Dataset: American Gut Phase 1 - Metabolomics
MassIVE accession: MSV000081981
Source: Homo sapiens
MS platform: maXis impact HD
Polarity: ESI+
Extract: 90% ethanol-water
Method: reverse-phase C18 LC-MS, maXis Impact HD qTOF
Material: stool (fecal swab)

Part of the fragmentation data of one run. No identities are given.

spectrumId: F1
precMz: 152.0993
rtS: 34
peakList:
  89.0577: 100
  90.0602: 6
  97.0619: 6
  107.0547: 11
  108.9972: 9
  121.0613: 33
  128.0169: 12
  129.0252: 9
  130.0123: 5
  133.0858: 29
  134.0912: 5
  135.0996: 7
  136.0110: 7
  141.0298: 5
  146.0229: 6
  148.0311: 8
  149.0667: 6

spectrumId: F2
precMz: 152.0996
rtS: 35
peakList:
  89.0575: 100
  90.0613: 13
  103.0530: 7
  105.0426: 6
  107.0591: 6
  110.0088: 6
  121.0380: 6
  121.0633: 92
  122.0207: 9
  124.1097: 7
  129.0206: 8
  133.0818: 7
  135.0499: 11
  136.0051: 6
  140.0197: 8

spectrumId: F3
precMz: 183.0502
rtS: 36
peakList:
  87.0447: 2
  89.0573: 5
  95.0592: 3
  97.9660: 9
  103.0367: 4
  112.0449: 5
  124.0712: 2
  126.0256: 3
  131.0440: 2
  137.9681: 2
  141.9304: 2
  141.9557: 11
  142.9548: 2
  147.0651: 3
  154.0338: 3
  154.0719: 3
  155.0580: 7
  159.9652: 9
  165.0752: 10
  166.0486: 5
  167.0431: 3
  183.0493: 100

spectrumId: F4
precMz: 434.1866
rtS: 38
peakList:
  116.0683: 8
  119.9904: 7
  127.0817: 8
  169.0938: 16
  189.0723: 9
  192.9913: 7
  216.1176: 7
  219.1209: 7
  232.1226: 8
  245.1393: 7
  259.9752: 8
  265.0092: 8
  266.0834: 7
  267.1763: 17
  272.1544: 9
  302.9820: 7
  306.1156: 9
  321.0085: 7
  357.3499: 9
  395.0020: 7
  432.2083: 8
  434.1898: 100

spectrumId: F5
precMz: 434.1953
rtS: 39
peakList:
  142.9505: 63
  161.0569: 75
  195.0638: 80
  197.0221: 58
  202.9560: 65
  216.0910: 58
  240.0856: 78
  252.1164: 70
  261.0460: 68
  271.7196: 95
  289.0928: 70
  325.8653: 90
  339.0212: 73
  375.1564: 60
  386.0937: 58
  386.1284: 73
  392.1710: 100
  414.1301: 83
  415.2179: 85
  417.2197: 88
  432.0809: 58
  432.1456: 63

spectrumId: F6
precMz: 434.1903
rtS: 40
peakList:
  99.0517: 5
  129.0947: 6
  169.0957: 10
  177.1634: 7
  179.0819: 6
  193.0970: 5
  213.0585: 6
  224.0374: 9
  225.1226: 5
  232.0500: 6
  259.2021: 5
  279.0758: 5
  350.2347: 6
  356.0713: 6
  360.0161: 9
  396.1219: 6
  397.9584: 6
  406.1964: 7
  415.0986: 11
  417.1313: 7
  417.1785: 11
  434.1918: 100

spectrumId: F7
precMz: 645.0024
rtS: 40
peakList:
  146.0783: 53
  169.0469: 74
  303.9940: 50
  312.0863: 63
  314.0113: 100
  349.8145: 50
  352.9969: 50
  359.9868: 92
  423.0119: 68
  423.0590: 58
  454.1813: 47
  466.1457: 100
  472.9048: 47
  492.0635: 47
  498.8071: 47
  538.9348: 47
  553.0517: 53
  556.0126: 63
  563.9470: 45
  567.0998: 55
  570.2497: 74
  605.0876: 84

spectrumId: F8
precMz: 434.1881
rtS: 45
peakList:
  151.0836: 7
  155.1199: 8
  159.0579: 7
  169.0956: 36
  183.0530: 7
  231.1320: 8
  234.0761: 7
  240.1646: 7
  246.1229: 7
  248.0793: 7
  303.0085: 9
  306.1259: 16
  349.1228: 9
  363.1044: 7
  375.1482: 8
  388.6613: 8
  389.1787: 9
  414.0035: 7
  415.1650: 9
  417.1513: 10
  417.2281: 7
  434.1885: 100

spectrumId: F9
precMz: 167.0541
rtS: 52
peakList:
  103.0507: 4
  110.0333: 2
  120.0788: 100
  121.0831: 15
  131.0477: 5
  149.0569: 4
  167.0543: 15

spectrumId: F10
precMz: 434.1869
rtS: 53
peakList:
  111.0564: 5
  124.0576: 4
  127.0852: 5
  128.0902: 4
  169.0986: 9
  181.1333: 3
  183.1080: 3
  200.1424: 4
  201.0697: 7
  208.9744: 3
  215.0882: 3
  215.1831: 4
  216.8976: 4
  239.1943: 5
  257.1953: 13
  272.1106: 4
  272.1474: 5
  291.1870: 7
  306.1261: 9
  374.1679: 7
  392.1794: 15
  434.1873: 100

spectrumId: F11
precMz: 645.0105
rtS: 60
peakList:
  270.2366: 31
  320.1095: 22
  468.5734: 23
  470.8318: 22
  504.9649: 24
  517.9156: 26
  541.4282: 20
  556.1405: 22
  556.9315: 32
  597.1340: 21
  612.7164: 22
  643.2460: 37
  645.0044: 100

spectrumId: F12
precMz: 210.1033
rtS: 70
peakList:
  77.0569: 9
  84.9618: 5
  87.0445: 50
  89.0565: 17
  103.0354: 68
  104.9075: 8
  133.0857: 25
  147.0641: 8
  156.0713: 5
  163.0946: 100
  164.0800: 8
  170.9690: 7
  171.1466: 8
  175.1128: 6
  181.9450: 7
  182.1194: 10
  183.1147: 10
  191.0786: 14
  192.8902: 7
  193.0503: 7
  194.9564: 11
  195.1123: 21

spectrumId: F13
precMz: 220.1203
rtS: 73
peakList:
  90.0565: 15
  91.0380: 5
  96.0793: 12
  98.0238: 5
  99.1016: 11
  114.0584: 7
  116.0289: 6
  127.0386: 6
  130.0826: 7
  142.0842: 13
  147.0786: 6
  156.0982: 6
  163.0176: 8
  175.0828: 5
  202.1087: 13
  217.1039: 8
  220.1165: 100

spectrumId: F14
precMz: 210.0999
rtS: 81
peakList:
  77.0568: 14
  87.0417: 28
  89.0557: 49
  103.0383: 73
  103.0772: 9
  107.0654: 15
  125.0975: 7
  133.0853: 24
  134.9417: 10
  143.0611: 6
  147.0622: 10
  151.0931: 8
  163.0957: 100
  164.0967: 13
  168.9724: 5
  177.1098: 10
  180.9800: 9
  186.1125: 7
  191.0911: 24
  192.0981: 10
  195.1184: 29
  210.1020: 18

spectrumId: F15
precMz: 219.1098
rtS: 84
peakList:
  119.0480: 5
  126.0396: 7
  130.0448: 7
  130.0809: 7
  142.9439: 9
  144.0610: 6
  148.0779: 8
  160.0742: 9
  161.0076: 6
  173.1278: 5
  173.9804: 11
  177.0407: 6
  178.9684: 6
  183.0628: 8
  194.9374: 9
  217.1025: 100
  219.1073: 60

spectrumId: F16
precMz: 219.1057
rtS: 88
peakList:
  125.9847: 7
  134.9531: 13
  194.9332: 5
  197.0584: 8
  201.0755: 7
  217.1045: 100

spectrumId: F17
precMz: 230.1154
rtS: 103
peakList:
  86.0946: 100
  91.0230: 6
  97.0588: 5
  118.0840: 17
  185.1703: 6
  186.9682: 7
  187.9507: 6
  204.1471: 7
  211.0582: 7
  212.0942: 8
  214.0866: 7
  215.0901: 16
  219.0487: 7
  230.1158: 63

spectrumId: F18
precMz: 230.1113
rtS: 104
peakList:
  86.0951: 100
  95.0881: 8
  116.0014: 8
  118.0829: 5
  118.9405: 5
  137.0086: 5
  164.9887: 4
  207.0411: 9
  207.9105: 5
  211.1049: 5
  213.0372: 3
  213.0710: 8
  215.0949: 11
  216.0968: 5
  219.0542: 5
  220.9352: 5

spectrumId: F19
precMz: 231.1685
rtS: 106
peakList:
  86.0957: 100
  87.0955: 8
  87.8698: 3
  118.0899: 3
  144.0611: 3
  148.8889: 3
  149.0658: 3
  170.1167: 3
  212.9513: 3
  213.0426: 3
  213.1587: 7
  215.0934: 12
  231.1675: 77

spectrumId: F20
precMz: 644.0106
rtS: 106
peakList:
  199.0526: 5
  231.0660: 5
  244.0986: 6
  254.0889: 5
  261.0011: 6
  266.1482: 6
  380.9095: 5
  401.0262: 7
  405.4871: 7
  425.9973: 5
  432.1779: 5
  455.0803: 7
  456.3104: 6
  458.9706: 9
  473.0178: 6
  487.1012: 9
  510.8873: 6
  531.0038: 7
  565.0494: 7
  641.0018: 7
  641.2324: 6
  644.0066: 100

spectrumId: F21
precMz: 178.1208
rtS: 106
peakList:
  84.0779: 11
  130.9969: 7
  133.9546: 8
  134.0419: 9
  135.0469: 10
  135.9184: 5
  148.0834: 7
  150.0117: 12
  154.9670: 10
  178.1177: 100

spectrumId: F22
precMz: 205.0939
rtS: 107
peakList:
  116.0559: 6
  132.0828: 4
  140.1412: 5
  142.0624: 5
  143.0677: 5
  144.0484: 5
  146.0933: 5
  156.0582: 5
  159.0921: 21
  160.0452: 3
  163.0122: 4
  170.0580: 12
  186.0816: 4
  188.0704: 100
  190.0238: 6

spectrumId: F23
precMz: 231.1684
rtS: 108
peakList:
  81.0702: 7
  86.0947: 100
  87.0980: 3
  114.9568: 4
  132.0995: 7
  185.1074: 3
  185.1623: 3
  187.0949: 3
  190.9902: 3
  191.9413: 3
  196.8223: 5
  204.9653: 6
  213.1542: 3
  213.9083: 3
  215.0948: 14
  219.0135: 5
  228.9849: 7
  231.1695: 42

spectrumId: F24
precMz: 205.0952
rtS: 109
peakList:
  109.0629: 2
  124.0847: 2
  130.8873: 2
  132.0775: 4
  144.0421: 5
  144.0779: 7
  146.0579: 35
  147.0641: 6
  150.0770: 3
  186.9187: 2
  188.0179: 2
  188.0692: 100
  189.0725: 8
  205.0932: 13

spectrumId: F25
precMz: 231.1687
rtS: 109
peakList:
  86.0939: 77
  87.0964: 7
  118.0850: 7
  121.0972: 5
  139.0750: 6
  141.1030: 6
  152.9969: 5
  156.9940: 7
  162.9939: 5
  185.1123: 5
  207.0544: 6
  214.0487: 5
  215.0239: 6
  228.9583: 3
  231.1658: 100

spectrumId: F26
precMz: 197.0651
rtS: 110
peakList:
  89.0566: 4
  112.0892: 5
  138.9572: 4
  140.0436: 51
  154.9621: 4
  182.0417: 5
  195.0395: 5
  197.0665: 100

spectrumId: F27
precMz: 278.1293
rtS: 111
peakList:
  114.0448: 9
  116.0701: 56
  136.0733: 50
  152.1066: 13
  167.0904: 11
  180.1030: 12
  182.0569: 9
  185.0701: 12
  189.0407: 9
  205.1179: 10
  218.1119: 13
  220.8868: 9
  221.1151: 22
  222.9478: 14
  226.9567: 8
  241.2524: 8
  246.0767: 14
  259.1143: 100
  260.1200: 17
  262.1084: 8
  268.0776: 11
  278.1255: 9

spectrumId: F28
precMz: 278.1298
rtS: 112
peakList:
  76.9406: 13
  110.0709: 7
  116.0662: 9
  119.0459: 16
  121.0622: 12
  148.0139: 8
  152.0634: 8
  181.0330: 7
  181.0755: 7
  189.0398: 7
  189.9808: 8
  191.0249: 10
  196.0002: 21
  197.0574: 13
  230.0192: 10
  245.1414: 7
  251.0785: 7
  259.1163: 100
  260.1119: 24
  260.1624: 8
  271.0391: 8
  276.1076: 12

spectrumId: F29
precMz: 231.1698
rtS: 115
peakList:
  86.0942: 33
  118.0848: 4
  130.0316: 4
  132.0993: 27
  133.1036: 5
  158.9246: 3
  162.9725: 5
  169.0859: 3
  171.1188: 4
  185.1632: 29
  189.9743: 5
  197.0272: 3
  198.0304: 6
  198.0915: 3
  203.1687: 10
  207.9565: 2
  212.0341: 3
  213.0483: 3
  213.1501: 3
  214.1604: 3
  229.1513: 3
  231.1678: 100

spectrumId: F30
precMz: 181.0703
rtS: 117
peakList:
  95.9662: 9
  97.9679: 5
  97.9906: 8
  111.9681: 7
  121.0235: 5
  124.0493: 17
  126.0398: 8
  132.0971: 6
  134.9919: 4
  139.9586: 12
  159.9437: 4
  176.9799: 5
  181.0709: 100
